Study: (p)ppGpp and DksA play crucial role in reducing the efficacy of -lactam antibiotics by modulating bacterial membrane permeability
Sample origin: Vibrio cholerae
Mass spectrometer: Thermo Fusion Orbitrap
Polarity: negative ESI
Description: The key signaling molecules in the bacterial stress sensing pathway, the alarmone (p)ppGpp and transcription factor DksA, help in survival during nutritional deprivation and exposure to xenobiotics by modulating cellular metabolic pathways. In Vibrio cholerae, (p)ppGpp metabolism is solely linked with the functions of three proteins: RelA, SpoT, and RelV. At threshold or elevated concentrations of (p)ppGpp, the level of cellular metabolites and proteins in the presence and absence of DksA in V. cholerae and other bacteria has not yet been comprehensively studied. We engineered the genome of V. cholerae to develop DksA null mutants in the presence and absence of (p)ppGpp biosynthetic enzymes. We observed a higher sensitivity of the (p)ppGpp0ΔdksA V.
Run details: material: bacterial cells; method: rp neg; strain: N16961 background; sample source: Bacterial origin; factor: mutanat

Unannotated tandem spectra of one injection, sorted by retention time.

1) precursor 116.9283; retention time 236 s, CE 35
99.9255(100%)
116.9282(69%)
73.0292(19%)
94.0286(5%)
58.0652(4%)
69.0259(4%)
77.1011(4%)

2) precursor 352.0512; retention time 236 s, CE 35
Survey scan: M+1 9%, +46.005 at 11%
135.0309(100%)
267.0732(79%)
61.9881(25%)
150.0418(15%)
136.0341(8%)
352.0512(8%)
284.0902(7%)

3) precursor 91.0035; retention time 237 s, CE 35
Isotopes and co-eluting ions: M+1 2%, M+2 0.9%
69.2604(100%)
50.6161(99%)
59.6253(96%)
55.5909(94%)

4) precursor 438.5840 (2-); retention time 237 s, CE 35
78.9588(100%)
128.0350(57%)
402.9946(56%)
438.5835(52%)
158.9250(49%)
323.0284(31%)
111.0197(25%)
96.9693(22%)
289.1039(19%)
272.9569(18%)
160.0611(16%)
474.1727(16%)
345.1302(15%)
384.9840(14%)
176.9356(9%)
305.0178(9%)
102.0557(8%)
146.0456(8%)
403.9982(7%)
245.1143(6%)
316.5493(6%)
142.0507(6%)
88.0402(6%)
89.0242(5%)
343.9941(5%)
475.1759(4%)
124.0400(4%)
129.0383(4%)
798.2065(4%)
211.0009(4%)
129.1033(4%)
430.1829(3%)
119.0346(3%)
374.0618(3%)
199.0719(3%)
290.1078(3%)

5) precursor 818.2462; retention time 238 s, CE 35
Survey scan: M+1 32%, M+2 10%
267.0733(100%)
282.0842(66%)
150.0418(32%)
135.0309(26%)
550.1644(2%)

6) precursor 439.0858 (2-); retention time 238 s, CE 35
78.9588(100%)
128.0350(54%)
402.9946(52%)
158.9250(45%)
323.0285(24%)
111.0197(22%)
96.9693(20%)
439.0851(18%)
272.9570(16%)
289.1041(16%)
160.0612(15%)
384.9842(14%)
474.1727(12%)
345.1299(12%)
176.9356(9%)
305.0177(9%)
403.9975(8%)
102.0558(6%)
142.0504(6%)
316.5487(6%)
146.0455(6%)
88.0402(5%)
245.1145(4%)
475.1763(4%)
89.0241(4%)
374.0632(4%)
129.0387(4%)
343.9942(4%)
124.0400(3%)
211.0010(3%)
324.0319(3%)
346.1333(3%)
199.0721(3%)
129.1029(3%)
100.0400(2%)
290.1074(2%)

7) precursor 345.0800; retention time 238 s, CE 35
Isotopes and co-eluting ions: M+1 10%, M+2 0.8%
61.9881(100%)

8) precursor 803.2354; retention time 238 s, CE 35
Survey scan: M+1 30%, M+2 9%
267.0735(100%)
135.0309(34%)
494.7236(7%)
267.1540(7%)
376.6736(7%)
605.0992(7%)
228.1804(7%)
53.8922(6%)
266.8973(6%)
445.9563(6%)
253.7443(6%)
91.0776(6%)
337.0330(6%)

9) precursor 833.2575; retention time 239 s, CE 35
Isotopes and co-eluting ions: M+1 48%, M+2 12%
282.0842(100%)
150.0418(46%)
267.0732(27%)
135.0308(8%)
578.8942(5%)
90.9254(4%)
537.9988(4%)
106.0703(4%)
69.0473(4%)
603.9788(4%)
519.3769(4%)
170.9415(4%)
114.1163(3%)
88.0570(3%)

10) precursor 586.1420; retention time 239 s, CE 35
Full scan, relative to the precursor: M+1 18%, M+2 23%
282.0842(100%)
150.0418(48%)
267.0736(19%)
318.0613(14%)
524.6266(3%)
143.8276(3%)
142.8385(3%)
363.2422(3%)
74.8981(3%)

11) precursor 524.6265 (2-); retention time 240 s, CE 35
524.6260(100%)
402.9945(51%)
78.9587(41%)
189.0878(41%)
158.9251(26%)
272.9567(18%)
128.0349(17%)
515.6205(17%)
646.2584(16%)
300.1198(16%)
384.9844(16%)
516.1224(9%)
111.0193(9%)
96.9690(8%)
305.0176(8%)
128.0711(8%)
323.0284(7%)
176.9353(7%)
461.1887(7%)
171.0768(6%)
403.9984(5%)
860.1655(4%)
647.2635(4%)
282.1095(3%)
343.9940(3%)
628.2469(3%)
440.4868(3%)
630.5097(3%)
604.1572(3%)
541.3677(3%)
527.4975(3%)
78.2803(3%)
992.5663(3%)
166.0253(3%)
713.6127(3%)
203.2985(3%)

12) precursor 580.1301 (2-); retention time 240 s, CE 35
438.5835(100%)
439.0854(26%)
78.9588(25%)
402.9956(25%)
128.0351(16%)
323.0290(12%)
384.9844(12%)
158.9249(10%)
96.9691(7%)
272.9565(7%)
111.0196(6%)
160.0613(6%)
474.1726(5%)
289.1039(5%)
282.0835(5%)
176.9362(5%)
345.1306(4%)
532.1481(4%)
408.5919(4%)
57.7166(4%)
697.0843(4%)
53.5131(4%)
421.8177(4%)
98.2618(4%)
52.6987(4%)
146.0456(4%)
612.3500(4%)
50.7072(4%)
87.3183(3%)
55.5738(3%)
56.2306(3%)
220.7892(3%)
127.4061(3%)
101.2581(3%)
149.6235(3%)

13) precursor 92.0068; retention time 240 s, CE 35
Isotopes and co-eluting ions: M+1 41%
51.8371(100%)
58.5835(90%)
90.2419(85%)
77.1465(78%)
55.1001(75%)
88.1367(74%)
64.3795(74%)

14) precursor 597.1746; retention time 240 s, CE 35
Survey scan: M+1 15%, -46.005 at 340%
267.0739(100%)
282.0846(71%)
283.0873(52%)
135.0307(47%)
268.0761(44%)
150.0419(29%)
53.9815(27%)
588.2579(27%)
223.2798(24%)
215.2693(22%)
228.8585(22%)
84.9679(21%)
140.0995(20%)

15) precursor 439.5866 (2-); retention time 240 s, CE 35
78.9588(100%)
128.0350(54%)
158.9250(53%)
402.9944(37%)
96.9693(23%)
111.0197(22%)
439.5872(17%)
323.0286(17%)
403.9981(16%)
160.0610(15%)
384.9837(13%)
272.9570(13%)
289.1042(10%)
305.0178(10%)
176.9356(9%)
345.1302(9%)
129.0381(8%)
324.0319(8%)
475.1768(8%)
474.1723(7%)
404.9997(7%)
146.0455(7%)
142.0507(7%)
346.1340(6%)
102.0556(6%)
290.1074(6%)
317.0513(5%)
343.9938(5%)
476.1780(4%)
385.9860(4%)
88.0400(4%)
89.0240(4%)
273.9614(3%)
161.0646(3%)
245.1142(3%)
211.0010(3%)

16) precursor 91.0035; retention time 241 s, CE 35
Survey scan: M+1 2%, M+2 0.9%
58.0902(100%)
61.9224(95%)
55.3836(87%)
59.7857(82%)
75.1258(79%)

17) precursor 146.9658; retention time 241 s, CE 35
61.9881(100%)

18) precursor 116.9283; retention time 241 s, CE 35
99.9255(100%)
116.9282(75%)
73.0292(15%)
64.9982(4%)

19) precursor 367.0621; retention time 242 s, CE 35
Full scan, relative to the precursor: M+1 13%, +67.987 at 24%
150.0416(100%)
282.0839(69%)
61.9879(48%)
324.0209(30%)
235.0604(28%)
345.3361(26%)
79.9101(25%)
69.9515(23%)
50.0673(23%)
242.2433(23%)
89.0181(23%)

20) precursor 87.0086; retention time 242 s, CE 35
87.0082(100%)
63.5180(63%)
51.4096(62%)
79.2389(60%)
66.0091(57%)
53.3366(55%)
85.4255(54%)

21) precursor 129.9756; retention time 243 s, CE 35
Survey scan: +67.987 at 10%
61.9881(100%)
109.3456(2%)

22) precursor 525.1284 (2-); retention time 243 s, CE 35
189.0878(100%)
402.9951(98%)
78.9587(91%)
525.1276(83%)
158.9249(63%)
128.0349(50%)
272.9568(38%)
384.9837(33%)
646.2581(32%)
300.1198(32%)
111.0194(26%)
515.6211(23%)
323.0279(19%)
305.0175(17%)
128.0714(17%)
171.0770(14%)
96.9692(12%)
516.6231(11%)
461.1905(11%)
647.2639(10%)
190.0913(10%)
282.0375(9%)
132.3227(9%)
176.9357(9%)
553.1374(8%)
229.5500(8%)
467.5457(8%)
609.3688(8%)
345.1271(8%)
94.9737(8%)
202.6615(8%)
58.6499(7%)
104.2367(7%)
467.2447(7%)
105.6098(7%)
136.6156(7%)

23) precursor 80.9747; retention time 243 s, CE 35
73.4716(100%)
55.8205(95%)
50.9358(90%)
58.7937(80%)

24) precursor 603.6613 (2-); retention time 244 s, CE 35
603.6603(100%)
78.9587(36%)
402.9946(32%)
158.9249(19%)
173.5546(14%)
111.0197(13%)
272.9564(10%)
384.9844(10%)
423.2290(7%)
150.0026(7%)
223.8812(7%)
306.3974(7%)
176.9364(7%)
173.0034(7%)
777.5314(7%)
833.3967(6%)
149.9894(6%)
249.3720(6%)
300.2881(6%)
58.1840(6%)
76.7420(6%)

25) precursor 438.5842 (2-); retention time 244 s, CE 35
78.9587(100%)
402.9947(61%)
128.0350(57%)
158.9250(49%)
438.5835(48%)
323.0284(30%)
96.9693(24%)
111.0197(23%)
384.9842(18%)
272.9568(18%)
160.0612(17%)
289.1038(17%)
345.1298(15%)
474.1720(14%)
305.0175(9%)
176.9355(9%)
102.0556(8%)
146.0455(7%)
403.9979(7%)
142.0508(7%)
316.5491(6%)
245.1137(6%)
89.0242(5%)
88.0400(5%)
475.1771(4%)
343.9948(4%)
290.9673(4%)
199.0719(4%)
124.0398(4%)
798.2087(3%)
211.0009(3%)
129.1029(3%)
129.0382(3%)
324.0320(3%)
430.1829(3%)
374.0618(3%)

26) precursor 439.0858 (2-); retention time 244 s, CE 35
78.9588(100%)
128.0350(54%)
402.9948(52%)
158.9250(46%)
111.0197(24%)
439.0851(22%)
96.9693(21%)
323.0286(21%)
160.0612(16%)
384.9839(15%)
289.1039(14%)
272.9570(14%)
345.1302(12%)
474.1726(10%)
403.9977(9%)
305.0176(8%)
176.9356(8%)
146.0454(7%)
102.0557(6%)
89.0241(5%)
316.5486(5%)
142.0507(5%)
88.0401(5%)
245.1138(4%)
343.9938(4%)
124.0400(4%)
129.1029(4%)
475.1769(4%)
129.0383(3%)
199.0722(3%)
290.9678(3%)
211.0010(3%)
290.1075(3%)
324.0315(3%)
119.0347(3%)
346.1336(3%)

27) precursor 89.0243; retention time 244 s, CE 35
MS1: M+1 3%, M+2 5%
89.0241(100%)
64.0608(14%)
87.0062(13%)
62.8841(12%)
72.9609(12%)

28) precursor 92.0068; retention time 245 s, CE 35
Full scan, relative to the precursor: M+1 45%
69.6656(100%)
69.8341(82%)

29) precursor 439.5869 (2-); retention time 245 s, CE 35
78.9587(100%)
158.9250(45%)
128.0350(42%)
402.9947(34%)
111.0198(19%)
323.0284(17%)
96.9693(16%)
403.9976(14%)
439.5861(14%)
272.9570(13%)
160.0610(13%)
384.9852(10%)
324.0317(9%)
289.1041(9%)
475.1766(7%)
146.0454(7%)
176.9356(6%)
129.0381(6%)
89.0240(6%)
305.0166(6%)
404.9985(5%)
345.1307(5%)
474.1732(5%)
102.0557(5%)
88.0400(4%)
142.0506(4%)
129.1026(4%)
124.0398(4%)
235.9265(4%)
145.9305(3%)
565.3078(3%)
385.9861(3%)
347.1353(3%)
836.5358(3%)
197.3981(3%)
357.4411(3%)

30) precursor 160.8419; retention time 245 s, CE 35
160.8417(100%)
104.9860(27%)
53.9731(23%)
74.1034(22%)

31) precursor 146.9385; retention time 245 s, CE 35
61.9881(100%)

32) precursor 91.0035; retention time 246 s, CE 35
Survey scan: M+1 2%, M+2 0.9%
88.5009(100%)
86.3040(92%)
57.9919(85%)

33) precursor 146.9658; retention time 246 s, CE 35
61.9881(100%)

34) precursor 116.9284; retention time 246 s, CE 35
99.9255(100%)
116.9283(69%)
73.0290(14%)
91.0072(3%)
71.9910(3%)
55.0019(3%)

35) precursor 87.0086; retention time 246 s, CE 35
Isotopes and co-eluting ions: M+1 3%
74.5609(100%)
80.9381(100%)
70.1052(97%)
56.0671(93%)
55.4659(86%)

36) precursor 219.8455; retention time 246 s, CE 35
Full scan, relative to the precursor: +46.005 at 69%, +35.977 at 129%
129.8668(100%)
219.8448(74%)
88.9931(71%)
118.8392(68%)

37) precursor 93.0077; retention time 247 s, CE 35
57.5876(100%)
78.4151(97%)
68.4451(95%)
89.7060(94%)

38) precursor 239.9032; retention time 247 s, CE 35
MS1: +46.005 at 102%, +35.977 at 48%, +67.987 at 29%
233.2823(100%)
180.9534(99%)
56.9676(93%)
113.1018(89%)
61.9879(87%)

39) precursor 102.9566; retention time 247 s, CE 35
72.0070(100%)
100.5529(99%)
68.7446(97%)
61.2329(95%)
66.3198(93%)
51.8464(92%)
79.6196(89%)
76.9585(88%)
61.2390(83%)

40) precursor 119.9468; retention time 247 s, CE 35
61.9881(100%)
90.5879(9%)
103.5831(9%)
75.7245(9%)
62.6338(8%)
97.8323(8%)
61.3459(8%)
53.4505(8%)
53.3770(7%)
